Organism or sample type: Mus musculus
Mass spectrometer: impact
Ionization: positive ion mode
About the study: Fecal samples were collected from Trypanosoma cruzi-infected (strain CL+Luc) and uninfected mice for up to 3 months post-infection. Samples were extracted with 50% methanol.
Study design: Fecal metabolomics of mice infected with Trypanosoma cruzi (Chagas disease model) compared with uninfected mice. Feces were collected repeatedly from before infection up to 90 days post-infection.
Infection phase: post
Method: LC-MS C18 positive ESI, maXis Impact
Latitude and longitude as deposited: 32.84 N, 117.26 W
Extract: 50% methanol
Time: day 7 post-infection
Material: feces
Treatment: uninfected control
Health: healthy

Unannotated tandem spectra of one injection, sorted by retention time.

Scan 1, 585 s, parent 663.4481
'99.0855','8' '117.0960','16' '133.0912','6'
'157.1262','11' '175.1376','9' '233.1784','5'
'388.2469','5' '389.2541','8' '405.2434','5'
'447.2969','8' '477.3080','6' '490.3151','6'
'505.3361','7' '563.3844','5' '621.4172','6'
'637.4110','7' '651.4350','5' '663.4451','100'

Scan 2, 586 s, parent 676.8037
'117.0959','85' '133.0903','35' '157.1268','37'
'175.1377','48' '233.1806','35' '389.2534','56'
'447.2952','61' '505.3371','55' '563.3773','39'
'621.4194','36' '673.4505','53' '673.7118','30'
'673.7820','33' '673.9566','88' '674.2081','100'
'674.4595','84' '674.7086','52' '674.9620','33'

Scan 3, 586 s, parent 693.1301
'99.0863','4' '117.0971','11' '133.0904','4'
'157.1268','5' '175.1377','7' '313.2004','5'
'331.2082','5' '349.1877','6' '389.2499','11'
'409.2700','4' '447.2924','12' '476.2954','6'
'505.3296','12' '563.3728','12' '621.4178','9'
'639.3976','5' '679.4619','8' '693.1318','100'

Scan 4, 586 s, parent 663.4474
'99.0856','5' '117.0961','10' '133.0902','4'
'157.1274','5' '175.1362','6' '233.1777','6'
'377.2184','4' '403.2498','4' '432.2724','5'
'435.2581','4' '447.2966','6' '477.3082','4'
'505.3355','7' '519.3346','5' '563.3791','5'
'621.4190','5' '661.4438','5' '663.4471','100'

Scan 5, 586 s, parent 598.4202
'157.1090','35' '175.1380','32' '233.1784','28'
'313.1989','25' '331.2134','29' '361.2184','35'
'366.2352','25' '380.2475','24' '389.2536','67'
'419.2623','39' '447.2971','100' '482.3138','25'
'505.3361','68' '535.3465','40' '563.3792','50'
'593.3882','49' '595.1437','47' '595.3882','32'

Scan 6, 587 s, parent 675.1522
'99.0866','30' '117.0966','50' '133.0922','22'
'157.1263','29' '175.1369','41' '233.1786','24'
'363.1999','26' '389.2523','44' '447.2951','42'
'454.2882','23' '483.3084','27' '505.3369','47'
'563.3782','38' '621.4183','34' '653.4133','26'
'672.7780','82' '673.1102','100' '673.4501','71'

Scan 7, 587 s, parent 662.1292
'87.0505','40' '89.0655','35' '99.0866','39'
'115.0796','42' '117.0958','87' '133.0912','38'
'157.1268','37' '175.1379','100' '233.1800','34'
'319.1756','34' '389.2534','71' '447.2912','78'
'505.3342','70' '549.3635','35' '563.3767','58'
'609.3870','34' '621.4185','58' '659.1092','46'

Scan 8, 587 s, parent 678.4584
'99.0851','4' '117.0961','12' '157.1264','4'
'175.1376','7' '313.2029','4' '363.2022','4'
'389.2546','10' '409.2714','5' '425.2651','4'
'447.2951','11' '448.3001','4' '505.3353','11'
'563.3757','8' '621.4210','8' '675.4517','14'
'675.9493','9' '676.4521','5' '678.4551','100'

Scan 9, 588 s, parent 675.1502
'117.0967','39' '157.1276','21' '175.1375','36'
'233.1797','16' '363.2043','21' '389.2548','32'
'421.2454','19' '447.2962','40' '454.2851','21'
'505.3349','32' '541.3461','15' '563.3779','26'
'595.3651','14' '621.4205','41' '653.4116','22'
'672.7758','94' '673.1112','100' '673.4518','87'

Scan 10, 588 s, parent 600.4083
'117.0962','5' '175.1382','6' '313.1977','4'
'331.2127','4' '371.2431','3' '389.2512','9'
'409.2674','3' '419.2639','4' '424.2782','4'
'447.2939','8' '453.2982','3' '477.3027','3'
'482.3165','5' '505.3334','4' '535.3447','4'
'563.3769','4' '593.3818','4' '600.4068','100'

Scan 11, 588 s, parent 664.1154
'87.0500','6' '117.0961','12' '175.1375','10'
'233.1786','5' '313.2025','5' '380.2475','6'
'389.2519','11' '409.2694','5' '432.2742','6'
'438.2879','6' '447.2929','13' '461.2906','8'
'490.3143','7' '505.3373','11' '519.3387','5'
'563.3776','7' '621.4207','10' '664.1145','100'

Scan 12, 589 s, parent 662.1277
'99.0845','39' '117.0960','100' '133.0912','37'
'175.1375','69' '233.1792','36' '377.2161','45'
'389.2525','74' '432.2731','37' '435.2561','36'
'447.2944','96' '461.2939','41' '490.3135','35'
'505.3362','78' '563.3796','71' '609.3890','37'
'621.4202','53' '658.7687','65' '659.1068','43'

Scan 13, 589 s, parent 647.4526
'117.0963','94' '133.0912','42' '175.1382','60'
'233.1782','43' '389.2528','74' '439.2826','34'
'447.2962','100' '449.2754','37' '505.3354','78'
'507.3152','40' '563.3773','46' '565.3563','39'
'621.4224','47' '622.4225','36' '623.4026','36'
'644.0950','47' '644.4324','60' '644.7717','42'

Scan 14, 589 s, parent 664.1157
'117.0971','11' '133.0909','7' '175.1374','8'
'186.1286','6' '313.2024','8' '374.2318','6'
'377.2153','6' '389.2522','12' '403.2517','8'
'432.2737','8' '447.2947','16' '461.2931','10'
'505.3355','10' '519.3357','7' '548.3566','8'
'563.3762','12' '621.4197','10' '664.1132','100'

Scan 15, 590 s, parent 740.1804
'87.0506','25' '89.0648','27' '99.0860','28'
'115.0804','36' '117.0962','81' '133.0915','56'
'157.1260','37' '175.1380','57' '177.1166','25'
'233.1782','32' '389.2496','30' '447.2961','27'
'505.3352','26' '621.4260','30' '736.4813','56'
'736.8220','100' '737.1559','53' '737.4926','52'

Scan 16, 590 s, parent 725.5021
'87.0499','33' '99.0854','50' '115.0801','36'
'117.0960','87' '133.0907','56' '157.1273','50'
'175.1373','73' '177.1163','34' '233.1804','36'
'477.3071','31' '651.4292','29' '721.7496','30'
'721.8119','40' '721.9924','32' '722.1462','76'
'722.2385','45' '722.4845','100' '722.8157','43'

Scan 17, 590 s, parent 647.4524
'87.0500','39' '117.0959','97' '157.1259','59'
'175.1371','74' '233.1784','49' '389.2535','100'
'391.2333','65' '410.2592','40' '447.2948','98'
'449.2730','40' '468.3008','53' '505.3333','74'
'507.3152','42' '563.3760','79' '565.3591','43'
'621.4182','67' '623.4002','46' '644.4295','38'

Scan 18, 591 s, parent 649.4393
'117.0962','11' '175.1367','10' '381.2394','6'
'389.2547','13' '391.2347','6' '410.2576','8'
'438.2912','6' '439.2847','7' '447.2941','14'
'449.2730','6' '468.2985','7' '497.3226','6'
'505.3373','12' '563.3769','7' '565.3575','6'
'621.4202','11' '623.4013','8' '649.4385','100'

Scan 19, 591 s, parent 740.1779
'117.0960','69' '133.0914','34' '157.1274','44'
'175.1368','67' '233.1775','28' '389.2534','24'
'447.2932','39' '491.3108','25' '505.3320','36'
'563.3765','43' '621.4169','26' '669.4028','24'
'679.4615','24' '727.4503','30' '736.4847','88'
'736.8192','100' '737.1599','70' '737.4966','62'

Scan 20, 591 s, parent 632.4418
'115.0800','38' '117.0959','74' '157.1266','52'
'175.1368','64' '331.2109','40' '347.2062','42'
'388.2484','55' '389.2549','92' '409.2692','49'
'446.2852','40' '447.2930','100' '463.2911','42'
'475.3094','40' '505.3388','88' '521.3337','42'
'563.3757','71' '621.4183','81' '629.4230','49'

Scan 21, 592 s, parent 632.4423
'117.0963','64' '133.0906','38' '175.1361','57'
'233.1795','35' '313.2006','43' '389.2534','79'
'405.2462','44' '409.2701','40' '433.2793','34'
'446.2864','35' '447.2944','100' '463.2921','39'
'505.3364','81' '521.3303','43' '563.3770','70'
'579.3751','47' '621.4188','47' '629.4222','34'

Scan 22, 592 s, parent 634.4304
'117.0959','7' '175.1370','3' '313.2034','3'
'388.2478','3' '389.2534','7' '405.2469','4'
'417.2648','4' '446.2871','5' '447.2936','9'
'463.2912','3' '504.3237','3' '505.3364','5'
'563.3821','5' '621.4178','5' '631.4117','6'
'631.6632','7' '631.9155','4' '634.4286','100'

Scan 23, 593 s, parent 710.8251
'87.0490','36' '99.0858','41' '115.0809','59'
'117.0967','100' '133.0902','68' '157.1281','48'
'175.1376','92' '233.1788','50' '405.2470','37'
'447.2911','40' '477.3073','41' '505.3303','40'
'563.3742','37' '679.4655','42' '707.1351','42'
'707.4704','95' '707.8034','92' '708.1401','50'

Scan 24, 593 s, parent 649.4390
'117.0958','13' '157.1266','6' '175.1376','11'
'177.1161','7' '380.2507','8' '389.2523','12'
'391.2312','7' '409.2691','6' '410.2612','10'
'438.2927','6' '439.2789','8' '447.2943','16'
'467.3073','7' '505.3370','11' '526.3419','6'
'563.3813','11' '621.4173','8' '649.4382','100'

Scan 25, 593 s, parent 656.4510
'115.0778','23' '117.0961','73' '157.1258','28'
'175.1365','55' '313.2018','22' '389.2549','42'
'435.2591','22' '447.2928','72' '453.2826','22'
'477.2686','24' '505.3348','62' '563.3757','35'
'621.4177','36' '634.0917','53' '634.4267','100'
'634.7670','47' '653.4222','49' '654.1007','25'

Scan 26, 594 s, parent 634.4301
'117.0966','6' '175.1367','5' '347.2092','3'
'388.2464','3' '389.2529','8' '405.2510','4'
'409.2692','4' '417.2695','4' '447.2941','9'
'475.3086','4' '504.3282','4' '505.3364','8'
'563.3770','6' '579.3728','4' '621.4197','6'
'631.4073','4' '631.6649','4' '634.4289','100'

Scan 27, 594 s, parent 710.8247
'89.0660','26' '99.0865','47' '115.0811','39'
'117.0960','100' '133.0910','43' '157.1279','40'
'175.1382','84' '233.1780','35' '389.2525','45'
'447.2899','59' '505.3333','53' '563.3747','64'
'621.4179','48' '679.4569','38' '697.4362','25'
'707.1348','52' '707.4702','82' '707.8068','65'

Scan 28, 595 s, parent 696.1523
'87.0498','41' '99.0853','59' '115.0816','55'
'117.0962','100' '133.0905','65' '157.1256','41'
'175.1376','94' '233.1786','56' '389.2548','41'
'405.2474','38' '419.2649','37' '447.2924','59'
'505.3365','57' '563.3796','46' '679.4539','48'
'692.8002','76' '693.1287','75' '693.4614','42'

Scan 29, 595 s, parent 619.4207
'117.0956','7' '157.1269','3' '233.1784','3'
'313.2015','3' '389.2533','9' '395.2557','5'
'419.2609','6' '424.2751','6' '447.2950','8'
'453.2946','4' '477.3051','3' '482.3143','4'
'505.3365','10' '506.3401','3' '535.3494','3'
'563.3768','6' '593.3889','4' '619.4185','100'

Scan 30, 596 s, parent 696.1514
'87.0495','44' '115.0812','38' '117.0964','100'
'133.0903','70' '157.1266','53' '175.1371','90'
'233.1804','51' '389.2543','55' '447.2921','66'
'505.3376','45' '541.3530','36' '563.3781','50'
'621.4204','55' '679.4590','56' '692.4641','47'
'692.7965','64' '693.1308','62' '693.4673','49'

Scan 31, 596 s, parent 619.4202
'117.0963','5' '175.1375','5' '313.2039','3'
'331.2126','3' '361.2238','3' '389.2525','7'
'409.2695','3' '419.2617','5' '424.2747','4'
'447.2948','8' '453.2983','3' '477.3061','5'
'482.3171','4' '505.3355','6' '535.3458','3'
'563.3796','7' '593.3900','5' '619.4182','100'

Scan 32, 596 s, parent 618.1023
'117.0962','99' '175.1358','39' '186.1284','34'
'361.2213','34' '389.2530','84' '419.2636','45'
'424.2750','34' '447.2954','100' '448.2985','33'
'453.2955','50' '477.3063','72' '482.8184','32'
'505.3375','88' '535.3500','37' '563.3783','83'
'593.3879','55' '615.4147','54' '615.6691','42'

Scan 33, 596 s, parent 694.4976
'87.0502','29' '115.0807','32' '117.0967','87'
'133.0918','34' '157.1272','32' '175.1381','62'
'233.1792','29' '389.2542','57' '425.2614','32'
'447.2973','55' '505.3387','48' '512.3228','34'
'563.3773','47' '621.4201','42' '679.4576','41'
'692.1266','77' '692.4610','100' '692.7916','77'

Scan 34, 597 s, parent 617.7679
'117.0960','69' '175.1376','42' '313.2004','33'
'331.2110','31' '389.2562','67' '395.2543','36'
'419.2636','48' '424.2759','34' '447.2946','100'
'453.2950','37' '477.3067','46' '482.3127','36'
'505.3393','73' '535.3473','45' '563.3811','75'
'593.3890','56' '615.4142','41' '615.6638','32'

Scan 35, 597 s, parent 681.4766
'115.0804','31' '117.0962','83' '133.0910','45'
'157.1273','35' '175.1374','61' '389.2545','51'
'447.2936','51' '491.3236','29' '505.3359','47'
'563.3784','39' '621.4201','49' '667.4266','29'
'678.1183','58' '678.4550','66' '678.7908','39'
'678.9398','42' '679.1980','76' '679.4477','100'

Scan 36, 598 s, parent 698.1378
'99.0858','6' '117.0970','15' '133.0902','6'
'157.1267','6' '175.1374','8' '371.2434','6'
'389.2540','9' '425.2673','7' '447.2947','12'
'454.2852','7' '483.3074','7' '505.3352','11'
'512.3289','6' '563.3762','10' '595.3715','6'
'621.4191','8' '679.4598','11' '698.1378','100'

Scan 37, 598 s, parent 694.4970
'115.0797','21' '117.0961','40' '133.0904','19'
'157.1268','22' '175.1379','43' '233.1787','24'
'389.2547','40' '447.2947','43' '454.2851','20'
'483.3082','20' '505.3374','34' '563.3789','27'
'621.4203','31' '653.4107','20' '679.4622','31'
'692.1240','73' '692.4600','100' '692.7956','68'

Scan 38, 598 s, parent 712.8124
'99.0866','7' '117.0962','15' '175.1371','11'
'233.1807','8' '389.2487','17' '409.2702','8'
'447.2917','22' '505.3293','20' '534.3430','9'
'563.3764','14' '621.4181','12' '679.4603','12'
'697.4374','9' '710.4832','14' '710.7299','19'
'710.9819','15' '711.2334','10' '712.8136','100'

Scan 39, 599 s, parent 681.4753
'99.0863','31' '117.0965','100' '133.0909','37'
'157.1281','32' '175.1366','54' '389.2531','62'
'447.2936','68' '461.2910','33' '505.3374','67'
'563.3787','53' '609.3827','38' '621.4216','49'
'667.4263','42' '677.7805','42' '678.1170','59'
'678.4494','38' '679.1978','39' '679.4562','77'

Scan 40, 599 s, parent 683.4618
'117.0958','11' '133.0903','6' '151.0890','6'
'175.1375','8' '377.2178','5' '389.2523','10'
'409.2714','6' '432.2726','6' '435.2582','6'
'447.2944','12' '490.3155','6' '505.3363','10'
'563.3759','8' '621.4152','8' '667.4248','7'
'679.4631','10' '680.4638','5' '683.4614','100'

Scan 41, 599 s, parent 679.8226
'117.0959','63' '133.0915','30' '175.1375','39'
'233.1790','36' '374.2318','30' '377.2165','28'
'389.2530','65' '432.2721','26' '447.2946','59'
'461.2941','37' '505.3361','40' '548.3583','26'
'563.3800','39' '621.4202','41' '667.4225','30'
'677.4504','100' '677.7830','83' '678.1185','70'

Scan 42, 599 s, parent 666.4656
'87.0494','16' '115.0806','16' '117.0956','41'
'157.1260','16' '175.1375','33' '233.1771','18'
'313.2014','16' '389.2538','26' '447.2953','29'
'505.3370','24' '621.4191','21' '662.9474','46'
'663.2004','58' '663.4488','100' '663.7015','32'
'663.7793','34' '664.1229','16' '664.4370','17'

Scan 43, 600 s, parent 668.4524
'87.0501','3' '99.0858','4' '117.0960','10'
'133.0903','4' '157.1259','4' '175.1371','6'
'233.1776','4' '389.2537','5' '417.2668','4'
'433.2781','4' '439.2815','3' '447.2933','7'
'449.2726','3' '505.3352','4' '563.3765','5'
'621.4147','5' '651.4275','3' '668.4516','100'

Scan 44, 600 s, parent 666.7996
'87.0498','32' '117.0956','73' '175.1369','77'
'233.1778','31' '389.2528','50' '439.2812','29'
'447.2936','63' '449.2737','34' '505.3361','51'
'563.3761','52' '621.4159','49' '623.3968','32'
'663.2025','68' '663.4478','100' '663.7060','36'
'663.7769','39' '663.9564','34' '664.4376','30'

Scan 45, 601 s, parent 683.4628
'117.0962','13' '175.1379','8' '233.1787','6'
'313.2025','6' '374.2316','6' '389.2548','9'
'403.2522','6' '409.2708','7' '432.2758','6'
'447.2955','14' '461.2920','6' '490.3145','7'
'505.3362','9' '563.3777','8' '621.4195','8'
'679.4580','8' '680.4637','7' '683.4612','100'

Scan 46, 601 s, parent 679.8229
'117.0960','33' '133.0900','19' '157.1268','14'
'175.1366','32' '389.2523','27' '409.2708','15'
'432.2729','15' '435.2576','15' '447.2935','33'
'490.3134','18' '505.3373','34' '519.3359','15'
'563.3766','26' '621.4182','23' '667.4273','19'
'677.4479','89' '677.7823','100' '678.1177','65'

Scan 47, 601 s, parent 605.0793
'117.0968','4' '157.1251','2' '175.1357','3'
'375.2358','3' '389.2516','6' '402.2593','3'
'409.2678','3' '431.2799','3' '433.2779','3'
'447.2942','7' '460.3017','2' '489.3253','2'
'491.3238','3' '505.3406','4' '549.3643','2'
'563.3766','5' '603.4083','7' '605.0777','100'

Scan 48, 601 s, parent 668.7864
'99.0865','6' '117.0965','11' '175.1371','8'
'177.1174','6' '380.2477','5' '389.2532','9'
'409.2696','6' '410.2636','7' '447.2939','12'
'449.2753','6' '468.3024','6' '497.3232','6'
'505.3362','9' '526.3446','6' '563.3766','10'
'621.4172','9' '623.3997','6' '668.7857','100'

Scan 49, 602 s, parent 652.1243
'117.0958','100' '133.0919','35' '157.1266','36'
'175.1374','63' '233.1767','47' '389.2530','80'
'405.2492','50' '433.2805','38' '447.2951','78'
'463.2897','47' '505.3331','60' '521.3301','34'
'563.3773','65' '579.3729','46' '621.4191','72'
'637.4155','41' '648.7672','39' '649.0989','59'

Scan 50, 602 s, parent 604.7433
'117.0967','3' '175.1365','4' '371.2428','3'
'373.2427','2' '375.2366','4' '380.2499','3'
'389.2525','5' '402.2637','3' '431.2800','3'
'433.2821','5' '438.2908','3' '447.2953','7'
'489.3257','3' '491.3211','4' '505.3376','4'
'549.3668','3' '563.3794','6' '604.7436','100'

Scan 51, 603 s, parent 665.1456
'117.0966','40' '175.1369','31' '233.1786','21'
'389.2534','32' '391.2335','21' '438.2886','20'
'439.2821','26' '447.2942','40' '468.2993','26'
'505.3352','33' '526.3423','22' '563.3766','29'
'621.4196','35' '662.7731','55' '662.9459','51'
'663.1078','70' '663.2007','68' '663.4459','100'

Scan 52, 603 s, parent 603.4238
'117.0966','64' '175.1372','62' '313.2000','30'
'373.2384','32' '375.2386','34' '389.2529','66'
'402.2649','48' '431.2806','49' '431.7836','31'
'433.2773','50' '447.2932','100' '448.2990','38'
'460.3022','36' '460.8050','31' '491.3218','44'
'505.3343','57' '549.3673','37' '563.3802','72'

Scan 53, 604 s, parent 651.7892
'115.0799','42' '117.0966','100' '157.1275','38'
'175.1371','59' '233.1781','45' '347.2074','37'
'389.2552','57' '405.2480','59' '417.2693','44'
'446.2872','47' '447.2953','94' '504.3322','37'
'505.3353','76' '521.3326','37' '563.3759','70'
'579.3739','37' '621.4189','52' '637.4130','47'

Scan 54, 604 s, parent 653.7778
'117.0962','7' '175.1371','6' '389.2534','6'
'405.2477','4' '409.2725','4' '417.2660','4'
'446.2895','5' '446.7860','3' '447.2950','8'
'463.2896','4' '475.3060','4' '505.3362','7'
'563.3766','6' '621.4196','6' '637.4140','5'
'651.9422','9' '652.1923','14' '653.7769','100'

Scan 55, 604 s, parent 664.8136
'117.0965','41' '175.1368','28' '389.2525','34'
'391.2320','18' '409.2700','17' '410.2574','18'
'439.2811','18' '447.2952','42' '497.3225','24'
'505.3368','26' '526.3417','16' '563.3763','17'
'621.4216','26' '623.3971','16' '662.7734','92'
'662.9479','60' '663.1078','100' '663.1997','71'

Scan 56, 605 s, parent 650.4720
'117.0959','86' '157.1265','45' '175.1366','55'
'389.2516','93' '405.2471','47' '417.2679','46'
'446.2890','52' '447.2928','100' '467.3103','43'
'475.3100','46' '504.3328','43' '505.3367','99'
'521.3323','42' '563.3787','73' '579.3748','49'
'621.4192','67' '637.4168','53' '648.7704','43'

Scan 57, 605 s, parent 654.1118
'117.0959','9' '175.1380','6' '389.2532','10'
'405.2497','5' '417.2676','6' '438.2900','5'
'446.2886','8' '447.2957','14' '475.3095','5'
'505.3363','11' '563.3791','8' '579.3769','5'
'621.4205','9' '637.4117','7' '651.9412','12'
'652.1946','15' '652.4415','13' '654.1120','100'

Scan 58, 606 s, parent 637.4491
'117.0960','57' '157.1260','31' '175.1373','39'
'389.2536','48' '419.2649','34' '438.2919','35'
'447.2947','70' '453.2971','38' '477.3065','33'
'505.3393','63' '563.3768','43' '593.3902','39'
'621.4193','49' '634.4323','31' '634.9184','54'
'635.1691','100' '635.4214','52' '635.6697','41'

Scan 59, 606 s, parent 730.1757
'99.0863','42' '117.0960','100' '133.0923','39'
'157.1280','54' '175.1377','83' '233.1784','43'
'389.2529','55' '418.2576','34' '447.2935','53'
'505.3308','68' '563.3727','64' '621.4150','43'
'679.4617','37' '726.4835','67' '726.8165','78'
'727.1518','58' '727.4805','62' '727.9819','35'

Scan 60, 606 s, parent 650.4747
'117.0953','50' '175.1367','57' '389.2521','86'
'405.2502','49' '409.2704','42' '417.2685','49'
'446.2898','51' '447.2962','100' '463.2917','46'
'504.3306','44' '505.3365','70' '521.3303','45'
'563.3790','61' '579.3763','43' '621.4212','80'
'637.4164','61' '648.0950','64' '648.4338','64'
